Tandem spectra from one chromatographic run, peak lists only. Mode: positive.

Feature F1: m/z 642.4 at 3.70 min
m/z 147.1 | 42; 189.1 | 44; 202.1 | 42; 242.2 | 56; 304.9 | 51; 359.2 | 74; 450.3 | 58; 464.8 | 42; 485.8 | 43; 496.8 | 61; 513.8 | 50; 516.4 | 42; 519.8 | 40; 534.0 | 39; 559.5 | 45; 564.7 | 41; 577.3 | 70; 642.4 | 100.

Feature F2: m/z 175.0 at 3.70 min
m/z 116.9 | 73; 117.0 | 38; 120.9 | 30; 122.9 | 30; 127.0 | 30; 134.0 | 30; 134.9 | 95; 139.0 | 92; 140.0 | 30; 141.0 | 64; 143.0 | 34; 151.0 | 48; 153.0 | 34; 157.0 | 89; 159.0 | 62; 160.9 | 46; 173.0 | 31; 175.0 | 100.

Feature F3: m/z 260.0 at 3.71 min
m/z 98.0 | 27; 125.0 | 27; 125.5 | 33; 134.0 | 29; 180.9 | 33; 182.9 | 28; 194.9 | 29; 200.4 | 28; 200.9 | 83; 200.9 | 57; 218.9 | 92; 230.4 | 55; 237.0 | 100; 238.4 | 29; 246.4 | 27; 253.0 | 41; 255.0 | 27; 258.0 | 28.

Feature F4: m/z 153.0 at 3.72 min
m/z 116.9 | 100; 117.9 | 17; 121.0 | 25; 121.1 | 39; 126.5 | 5; 134.1 | 25; 134.9 | 61; 135.1 | 34; 136.1 | 62; 136.9 | 26; 151.1 | 35; 153.0 | 34; 153.0 | 31.

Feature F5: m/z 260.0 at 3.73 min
m/z 116.5 | 24; 134.0 | 20; 143.0 | 19; 151.9 | 21; 155.0 | 22; 166.4 | 20; 177.0 | 20; 184.0 | 21; 200.9 | 100; 208.0 | 19; 212.9 | 20; 216.4 | 23; 216.9 | 19; 218.9 | 42; 232.4 | 19; 236.9 | 48; 255.0 | 29; 255.9 | 21.

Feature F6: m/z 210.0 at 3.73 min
m/z 89.0 | 22; 98.0 | 22; 116.0 | 38; 123.0 | 22; 125.0 | 76; 134.0 | 100; 134.9 | 32; 139.5 | 23; 141.0 | 82; 143.0 | 43; 148.9 | 22; 159.0 | 29; 165.1 | 22; 171.0 | 32; 177.0 | 33; 183.4 | 26; 187.0 | 30; 196.9 | 26.

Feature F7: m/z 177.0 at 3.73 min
m/z 99.9 | 38; 116.9 | 36; 119.0 | 50; 120.9 | 35; 123.0 | 43; 130.5 | 45; 134.9 | 100; 137.0 | 37; 138.9 | 37; 141.0 | 66; 143.9 | 39; 147.0 | 35; 150.9 | 36; 153.0 | 36; 157.0 | 40; 159.0 | 41; 175.0 | 55; 177.0 | 55.

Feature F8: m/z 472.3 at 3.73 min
m/z 133.1 | 12; 166.6 | 10; 181.1 | 11; 201.0 | 11; 276.2 | 10; 281.0 | 12; 320.2 | 11; 325.9 | 11; 358.9 | 11; 361.0 | 10; 364.9 | 10; 377.4 | 11; 377.9 | 13; 405.4 | 13; 426.1 | 12; 469.7 | 12; 472.2 | 11; 472.3 | 100.

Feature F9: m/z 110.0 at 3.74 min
m/z 48.3 | 100; 61.5 | 100.

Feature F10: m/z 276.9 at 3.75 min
m/z 102.0 | 28; 116.2 | 29; 134.9 | 100; 153.0 | 63; 175.4 | 29; 175.9 | 31; 184.9 | 27; 199.9 | 38; 211.4 | 29; 216.9 | 42; 218.9 | 34; 219.4 | 33; 226.9 | 29; 237.0 | 38; 243.9 | 28; 260.9 | 28; 263.4 | 47; 270.6 | 30.

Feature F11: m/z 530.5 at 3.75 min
m/z 220.1 | 43; 296.7 | 43; 366.2 | 47; 395.9 | 52; 415.9 | 47; 424.5 | 53; 425.8 | 50; 429.3 | 44; 451.5 | 47; 452.0 | 43; 452.3 | 51; 452.9 | 47; 456.8 | 50; 478.8 | 43; 501.2 | 44; 508.5 | 50; 510.1 | 50; 519.0 | 100.

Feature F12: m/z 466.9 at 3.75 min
m/z 301.0 | 53; 302.9 | 67; 307.2 | 50; 322.4 | 48; 331.9 | 60; 334.9 | 59; 336.9 | 58; 338.1 | 61; 344.1 | 62; 351.8 | 53; 352.9 | 49; 358.9 | 54; 359.9 | 59; 370.9 | 100; 388.9 | 75; 394.3 | 56; 424.7 | 53; 447.7 | 58.

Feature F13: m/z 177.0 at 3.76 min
m/z 101.0 | 36; 107.0 | 47; 116.9 | 84; 119.0 | 59; 121.1 | 36; 122.0 | 39; 122.9 | 74; 134.9 | 88; 135.1 | 40; 138.9 | 38; 141.0 | 80; 153.0 | 80; 155.9 | 41; 156.0 | 38; 160.9 | 50; 171.0 | 100; 173.0 | 48; 176.9 | 36.

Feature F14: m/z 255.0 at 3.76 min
m/z 99.0 | 45; 158.9 | 68; 166.4 | 53; 176.9 | 69; 194.0 | 43; 199.9 | 86; 207.0 | 47; 213.9 | 42; 216.9 | 97; 217.0 | 55; 221.9 | 45; 230.9 | 47; 234.9 | 79; 235.9 | 49; 236.9 | 53; 239.9 | 45; 253.0 | 100; 255.0 | 47.

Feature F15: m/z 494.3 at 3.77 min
m/z 177.1 | 16; 188.1 | 14; 232.9 | 11; 265.2 | 11; 281.6 | 11; 363.5 | 12; 366.9 | 12; 378.9 | 11; 426.9 | 12; 435.8 | 11; 439.2 | 12; 462.6 | 11; 471.2 | 16; 491.2 | 11; 492.2 | 12; 492.3 | 11; 494.2 | 14; 494.3 | 100.

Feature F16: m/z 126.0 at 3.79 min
m/z 104.9 | 17; 111.0 | 41; 116.9 | 100; 120.9 | 34; 121.9 | 39.

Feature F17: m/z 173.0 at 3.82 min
m/z 98.0 | 40; 107.0 | 69; 110.0 | 47; 116.0 | 37; 120.9 | 32; 128.0 | 35; 132.0 | 58; 134.0 | 64; 134.9 | 67; 135.0 | 38; 135.5 | 34; 136.9 | 34; 138.9 | 45; 143.0 | 36; 150.0 | 32; 153.0 | 62; 155.5 | 45; 157.0 | 100.

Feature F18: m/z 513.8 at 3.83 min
m/z 133.1 | 100; 144.1 | 65; 155.1 | 64; 155.6 | 69; 173.1 | 57; 177.1 | 51; 188.1 | 63; 232.1 | 66; 332.9 | 55; 340.8 | 61; 383.5 | 54; 419.0 | 51; 440.8 | 55; 441.8 | 54; 449.9 | 67; 451.8 | 74; 457.5 | 56; 484.0 | 58.

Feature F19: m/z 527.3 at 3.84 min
m/z 102.1 | 20; 114.1 | 18; 133.1 | 80; 144.1 | 47; 155.1 | 22; 166.1 | 100; 166.6 | 20; 177.1 | 51; 188.1 | 17; 210.1 | 20; 210.8 | 17; 221.1 | 27; 229.2 | 17; 232.1 | 18; 283.2 | 16; 406.6 | 18; 412.9 | 30; 415.2 | 18.

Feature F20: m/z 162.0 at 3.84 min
m/z 89.0 | 51; 90.0 | 45; 98.0 | 54; 101.9 | 34; 102.0 | 51; 116.0 | 49; 116.5 | 53; 116.9 | 46; 125.0 | 100; 134.0 | 89; 134.1 | 46; 134.5 | 49; 134.9 | 53; 135.0 | 47; 136.5 | 46; 142.0 | 44; 143.0 | 76; 143.5 | 46.

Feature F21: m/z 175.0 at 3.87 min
m/z 89.0 | 49; 104.0 | 32; 116.0 | 68; 116.9 | 38; 121.0 | 38; 123.0 | 46; 125.0 | 39; 125.0 | 35; 128.1 | 35; 129.8 | 37; 132.9 | 34; 134.9 | 35; 139.0 | 100; 141.0 | 65; 146.0 | 32; 153.0 | 41; 157.0 | 41; 175.0 | 68.

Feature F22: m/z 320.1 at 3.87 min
m/z 174.1 | 26; 202.1 | 44; 207.4 | 25; 237.9 | 28; 241.4 | 25; 248.6 | 26; 252.9 | 32; 256.3 | 26; 257.6 | 48; 262.6 | 51; 263.9 | 27; 264.6 | 100; 270.9 | 27; 278.9 | 26; 283.6 | 27; 295.1 | 27; 315.1 | 36; 320.1 | 40.

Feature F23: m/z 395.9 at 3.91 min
m/z 121.7 | 31; 144.1 | 56; 224.9 | 31; 230.9 | 31; 258.0 | 30; 258.9 | 34; 268.8 | 32; 290.9 | 48; 317.5 | 30; 320.1 | 35; 327.1 | 34; 327.9 | 32; 333.2 | 38; 359.6 | 32; 393.9 | 37; 394.2 | 100; 395.5 | 33; 396.2 | 30.

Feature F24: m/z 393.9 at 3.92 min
m/z 144.1 | 29; 248.9 | 22; 251.9 | 24; 262.1 | 24; 286.9 | 25; 292.1 | 24; 292.9 | 21; 300.4 | 21; 311.9 | 29; 321.9 | 22; 324.5 | 23; 328.0 | 21; 335.9 | 21; 347.3 | 21; 357.4 | 22; 360.9 | 23; 393.9 | 100; 394.2 | 37.

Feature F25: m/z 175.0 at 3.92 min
m/z 89.0 | 38; 90.0 | 42; 98.0 | 32; 107.0 | 46; 110.0 | 34; 116.9 | 50; 123.0 | 34; 134.0 | 38; 134.5 | 39; 134.9 | 42; 135.0 | 29; 136.0 | 38; 139.0 | 80; 141.0 | 28; 144.0 | 43; 157.0 | 77; 159.0 | 34; 175.0 | 100.

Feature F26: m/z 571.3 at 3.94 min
m/z 133.1 | 37; 144.1 | 71; 166.1 | 41; 166.6 | 39; 177.1 | 100; 188.6 | 54; 210.1 | 41; 231.1 | 37; 272.4 | 35; 311.2 | 37; 378.8 | 35; 424.5 | 35; 451.2 | 41; 455.7 | 35; 469.8 | 36; 482.8 | 47; 519.0 | 43; 525.8 | 46.

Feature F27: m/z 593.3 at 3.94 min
m/z 131.1 | 17; 133.1 | 64; 144.1 | 65; 145.1 | 11; 155.1 | 13; 166.1 | 100; 166.6 | 16; 175.1 | 16; 177.1 | 40; 188.1 | 77; 210.1 | 34; 211.1 | 14; 221.1 | 17; 232.1 | 13; 243.6 | 12; 255.2 | 11; 283.2 | 11; 437.2 | 15.

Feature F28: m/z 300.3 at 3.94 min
m/z 127.0 | 49; 140.1 | 100; 141.1 | 31; 144.0 | 33; 172.9 | 33; 189.9 | 33; 194.9 | 41; 199.9 | 32; 207.7 | 58; 208.2 | 32; 209.2 | 34; 212.9 | 91; 213.0 | 32; 217.9 | 32; 222.9 | 39; 263.7 | 35; 269.9 | 31; 278.9 | 39.

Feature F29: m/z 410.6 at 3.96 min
m/z 121.7 | 36; 124.1 | 39; 133.1 | 58; 143.1 | 32; 159.1 | 31; 177.1 | 48; 242.6 | 33; 292.9 | 36; 310.9 | 31; 312.4 | 35; 334.9 | 37; 352.9 | 45; 368.8 | 32; 368.9 | 42; 370.9 | 80; 388.9 | 58; 408.6 | 100; 408.9 | 67.

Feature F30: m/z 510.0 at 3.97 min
m/z 129.1 | 100; 133.1 | 44; 184.1 | 53; 226.2 | 46; 229.1 | 44; 240.9 | 44; 388.9 | 73; 390.9 | 44; 393.2 | 45; 410.9 | 46; 421.8 | 51; 428.9 | 54; 430.0 | 45; 445.2 | 64; 453.3 | 63; 467.2 | 45; 479.3 | 45; 507.3 | 47.

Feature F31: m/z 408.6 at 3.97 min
m/z 102.1 | 87; 131.1 | 49; 133.1 | 100; 134.4 | 52; 166.1 | 69; 177.1 | 89; 191.1 | 49; 291.4 | 46; 303.9 | 61; 328.0 | 47; 338.9 | 50; 341.2 | 54; 349.2 | 50; 349.2 | 50; 359.2 | 65; 365.8 | 50; 370.9 | 65; 371.0 | 49.

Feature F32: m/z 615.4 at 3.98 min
m/z 131.1 | 30; 133.1 | 79; 144.1 | 85; 155.1 | 27; 166.1 | 98; 175.1 | 29; 177.1 | 69; 188.1 | 100; 188.6 | 22; 199.1 | 30; 208.1 | 20; 210.1 | 49; 221.1 | 41; 223.1 | 22; 227.1 | 19; 232.1 | 40; 254.6 | 21; 307.0 | 19.

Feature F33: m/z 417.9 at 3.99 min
m/z 124.1 | 47; 133.1 | 100; 133.6 | 37; 144.1 | 64; 145.7 | 39; 146.1 | 37; 160.4 | 42; 177.1 | 60; 188.1 | 37; 196.1 | 40; 300.5 | 43; 314.9 | 37; 337.2 | 36; 374.9 | 45; 383.2 | 37; 387.9 | 37; 394.1 | 42; 416.3 | 45.

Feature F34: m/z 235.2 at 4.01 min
m/z 154.0 | 40; 169.9 | 40; 173.9 | 31; 178.9 | 68; 182.9 | 54; 183.9 | 29; 191.9 | 31; 194.9 | 32; 195.5 | 37; 196.9 | 41; 198.9 | 65; 200.0 | 33; 201.9 | 31; 205.9 | 38; 216.9 | 100; 218.9 | 39; 221.9 | 38; 231.9 | 44.

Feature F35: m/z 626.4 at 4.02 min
m/z 102.6 | 22; 111.1 | 21; 133.1 | 66; 135.1 | 21; 146.1 | 40; 155.1 | 22; 177.1 | 100; 177.6 | 22; 190.1 | 22; 199.1 | 21; 221.1 | 22; 454.3 | 20; 468.8 | 21; 497.8 | 22; 582.9 | 22; 586.5 | 20; 623.1 | 40; 626.3 | 53.

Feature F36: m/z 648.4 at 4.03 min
m/z 122.1 | 15; 124.1 | 19; 133.1 | 100; 146.1 | 17; 155.1 | 29; 168.1 | 16; 177.1 | 90; 179.1 | 15; 188.1 | 16; 197.1 | 19; 210.1 | 15; 221.1 | 51; 254.2 | 17; 265.2 | 26; 473.3 | 15; 504.9 | 16; 637.9 | 16; 648.4 | 56.

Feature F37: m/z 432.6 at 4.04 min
m/z 102.1 | 26; 124.1 | 44; 133.1 | 24; 133.6 | 24; 135.1 | 28; 146.1 | 100; 166.1 | 24; 168.6 | 26; 296.9 | 25; 318.9 | 28; 326.9 | 33; 329.9 | 27; 343.1 | 24; 365.0 | 25; 368.9 | 25; 374.2 | 27; 391.0 | 24; 427.0 | 32.

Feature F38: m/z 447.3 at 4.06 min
m/z 102.1 | 100; 103.0 | 27; 124.1 | 76; 124.6 | 33; 133.1 | 84; 137.4 | 30; 144.1 | 26; 146.1 | 45; 155.1 | 73; 160.4 | 27; 177.1 | 77; 221.1 | 29; 262.9 | 26; 279.6 | 27; 330.9 | 32; 367.9 | 29; 375.9 | 27; 447.3 | 37.

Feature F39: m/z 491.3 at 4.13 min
m/z 102.1 | 27; 102.6 | 14; 124.1 | 35; 131.1 | 9; 133.1 | 100; 134.1 | 7; 144.1 | 32; 146.1 | 44; 155.1 | 43; 160.4 | 7; 166.1 | 16; 177.1 | 49; 188.1 | 8; 210.1 | 10; 210.6 | 10; 221.1 | 11; 397.9 | 7; 419.2 | 8.

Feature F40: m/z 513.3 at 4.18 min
m/z 133.1 | 100; 144.1 | 75; 155.1 | 47; 160.7 | 48; 163.8 | 43; 166.1 | 56; 188.1 | 71; 227.1 | 54; 318.2 | 39; 359.4 | 37; 379.9 | 37; 398.1 | 36; 417.4 | 39; 424.8 | 37; 432.8 | 49; 457.3 | 41; 513.3 | 58; 513.6 | 46.

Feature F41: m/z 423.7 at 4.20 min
m/z 131.1 | 51; 133.1 | 36; 143.1 | 50; 144.1 | 92; 146.6 | 27; 154.4 | 27; 177.1 | 100; 188.1 | 30; 189.8 | 27; 233.1 | 30; 282.4 | 29; 296.9 | 28; 335.2 | 28; 337.6 | 26; 372.8 | 26; 393.2 | 34; 422.2 | 54; 423.7 | 27.

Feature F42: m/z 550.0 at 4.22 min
m/z 102.1 | 41; 102.6 | 20; 110.4 | 13; 116.0 | 14; 124.1 | 28; 133.1 | 100; 144.1 | 30; 146.1 | 18; 155.1 | 26; 166.1 | 23; 168.1 | 20; 177.1 | 57; 210.1 | 19; 254.1 | 22; 424.5 | 13; 442.5 | 15; 447.3 | 13; 519.0 | 16.

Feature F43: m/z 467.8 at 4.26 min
m/z 131.1 | 13; 133.1 | 26; 144.1 | 38; 145.7 | 16; 146.1 | 14; 166.1 | 53; 177.1 | 18; 188.1 | 27; 191.8 | 20; 221.1 | 13; 232.1 | 26; 235.1 | 12; 240.1 | 14; 454.2 | 13; 466.3 | 60; 467.8 | 80; 468.0 | 100; 468.1 | 12.

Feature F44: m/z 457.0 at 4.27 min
m/z 102.1 | 31; 123.7 | 31; 124.1 | 78; 133.1 | 100; 144.1 | 38; 145.7 | 50; 160.1 | 27; 160.4 | 26; 163.8 | 54; 166.1 | 42; 168.1 | 51; 177.1 | 50; 177.6 | 27; 178.4 | 26; 188.1 | 43; 190.1 | 28; 221.1 | 28; 332.9 | 29.

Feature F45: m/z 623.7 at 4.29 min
m/z 124.1 | 26; 133.1 | 56; 144.1 | 46; 146.1 | 46; 155.1 | 41; 166.1 | 65; 168.6 | 25; 177.1 | 81; 188.1 | 52; 199.1 | 22; 210.1 | 40; 221.1 | 34; 221.6 | 21; 232.1 | 47; 243.2 | 24; 250.5 | 24; 254.1 | 36; 622.0 | 100.

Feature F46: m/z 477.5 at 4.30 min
m/z 124.1 | 28; 133.1 | 100; 133.6 | 16; 143.1 | 18; 144.1 | 34; 145.7 | 17; 146.1 | 16; 149.1 | 16; 155.1 | 17; 155.1 | 16; 163.8 | 16; 166.1 | 26; 177.1 | 38; 188.1 | 38; 189.1 | 17; 221.1 | 23; 232.1 | 34; 477.5 | 16.

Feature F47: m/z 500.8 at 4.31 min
m/z 133.1 | 100; 144.1 | 73; 144.6 | 34; 165.1 | 33; 166.1 | 94; 166.6 | 45; 177.1 | 34; 188.1 | 39; 191.8 | 59; 210.1 | 74; 221.1 | 34; 232.1 | 39; 365.5 | 36; 394.8 | 31; 397.2 | 32; 499.3 | 41; 500.8 | 92; 501.0 | 63.

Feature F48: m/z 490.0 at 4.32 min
m/z 133.1 | 100; 144.1 | 75; 145.7 | 48; 146.1 | 34; 151.1 | 21; 152.1 | 21; 155.1 | 40; 160.4 | 21; 166.1 | 37; 175.1 | 29; 177.1 | 73; 199.1 | 23; 221.1 | 46; 340.4 | 27; 359.2 | 22; 359.3 | 21; 400.3 | 23; 490.0 | 25.

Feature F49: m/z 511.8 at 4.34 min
m/z 117.0 | 51; 124.1 | 82; 133.1 | 100; 134.1 | 66; 144.1 | 76; 166.1 | 90; 168.1 | 76; 177.1 | 89; 181.6 | 53; 188.1 | 96; 202.4 | 51; 204.4 | 88; 205.6 | 51; 210.1 | 64; 277.1 | 50; 393.2 | 58; 511.8 | 59; 511.8 | 56.

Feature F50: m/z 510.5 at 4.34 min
m/z 102.1 | 71; 133.1 | 96; 143.1 | 27; 144.1 | 35; 146.1 | 54; 166.1 | 45; 177.1 | 100; 178.4 | 29; 188.1 | 49; 221.1 | 39; 227.1 | 29; 232.1 | 41; 235.8 | 32; 320.2 | 27; 366.2 | 28; 388.9 | 46; 401.8 | 31; 415.3 | 29.

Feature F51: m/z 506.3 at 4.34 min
m/z 102.1 | 56; 133.1 | 67; 139.1 | 32; 144.1 | 32; 146.1 | 34; 166.1 | 100; 174.1 | 37; 175.1 | 35; 177.1 | 84; 188.1 | 56; 195.8 | 33; 203.1 | 39; 204.4 | 33; 204.8 | 32; 210.1 | 35; 254.1 | 33; 355.4 | 35; 481.3 | 44.

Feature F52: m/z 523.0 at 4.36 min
m/z 102.1 | 80; 124.1 | 90; 133.1 | 100; 144.1 | 84; 166.1 | 77; 166.6 | 46; 168.1 | 78; 177.1 | 58; 188.1 | 54; 206.4 | 46; 232.1 | 61; 368.5 | 41; 377.5 | 42; 394.2 | 59; 448.9 | 43; 451.5 | 74; 498.5 | 77; 507.5 | 57.

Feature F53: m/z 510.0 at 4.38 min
m/z 133.1 | 100; 144.1 | 59; 145.7 | 47; 177.1 | 51; 245.0 | 56; 270.9 | 49; 343.1 | 60; 349.0 | 53; 370.9 | 52; 371.2 | 50; 371.9 | 52; 380.2 | 55; 397.9 | 59; 403.9 | 59; 429.3 | 54; 456.6 | 62; 459.4 | 49; 466.4 | 62.

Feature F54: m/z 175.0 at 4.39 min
m/z 107.5 | 39; 116.0 | 43; 116.9 | 52; 120.9 | 38; 122.9 | 81; 125.0 | 51; 126.0 | 40; 134.0 | 87; 134.5 | 42; 134.9 | 97; 139.0 | 62; 141.0 | 100; 142.9 | 38; 143.0 | 42; 153.0 | 40; 159.0 | 43; 164.0 | 46; 175.0 | 85.

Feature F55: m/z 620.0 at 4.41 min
m/z 88.1 | 73; 124.1 | 95; 143.1 | 80; 211.1 | 65; 327.2 | 61; 434.1 | 86; 439.9 | 71; 484.8 | 62; 490.4 | 88; 504.8 | 61; 509.6 | 75; 511.1 | 72; 513.3 | 72; 515.1 | 65; 532.8 | 82; 540.8 | 62; 563.9 | 100; 620.0 | 78.

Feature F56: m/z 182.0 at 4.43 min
m/z 98.0 | 51; 114.0 | 31; 116.0 | 68; 116.5 | 43; 122.9 | 69; 125.0 | 38; 134.0 | 69; 134.9 | 100; 142.0 | 32; 143.0 | 41; 143.5 | 34; 144.2 | 44; 145.9 | 38; 157.0 | 41; 159.0 | 57; 160.9 | 47; 175.0 | 32; 177.0 | 49.

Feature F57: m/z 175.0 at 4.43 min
m/z 103.1 | 28; 116.9 | 23; 117.0 | 27; 123.5 | 22; 134.0 | 35; 134.9 | 26; 135.9 | 24; 139.0 | 100; 140.0 | 21; 141.0 | 62; 143.9 | 21; 146.5 | 30; 155.0 | 27; 157.0 | 94; 158.0 | 25; 159.0 | 86; 171.0 | 30; 175.0 | 61.

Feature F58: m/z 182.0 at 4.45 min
m/z 98.0 | 31; 102.0 | 42; 107.0 | 36; 116.0 | 39; 116.9 | 46; 122.9 | 100; 134.0 | 59; 134.9 | 33; 136.9 | 31; 141.0 | 52; 143.0 | 32; 146.0 | 52; 151.0 | 32; 154.0 | 33; 157.0 | 34; 159.0 | 35; 169.9 | 35; 177.0 | 33.

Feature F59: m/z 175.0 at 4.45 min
m/z 108.0 | 18; 116.9 | 27; 118.9 | 23; 121.0 | 20; 123.0 | 39; 126.4 | 19; 132.0 | 19; 134.0 | 23; 134.9 | 32; 139.0 | 40; 141.0 | 19; 155.0 | 19; 157.0 | 100; 159.0 | 23; 160.1 | 23; 175.0 | 40; 175.0 | 19; 175.0 | 21.

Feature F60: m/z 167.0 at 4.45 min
m/z 96.0 | 35; 98.0 | 30; 99.0 | 30; 102.0 | 36; 108.0 | 68; 116.0 | 57; 116.9 | 67; 120.1 | 44; 125.0 | 66; 134.9 | 100; 144.0 | 78; 145.0 | 56; 150.9 | 49; 153.0 | 42; 156.1 | 45; 157.0 | 53; 158.9 | 53; 160.9 | 39.

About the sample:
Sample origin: Homo sapiens
Acquired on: maXis
Preparation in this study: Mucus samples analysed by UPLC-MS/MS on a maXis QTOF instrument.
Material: sinus mucus
Title: CF sinusitis samples
Tags: cystic fibrosis, sinusitis, sputum
Accession: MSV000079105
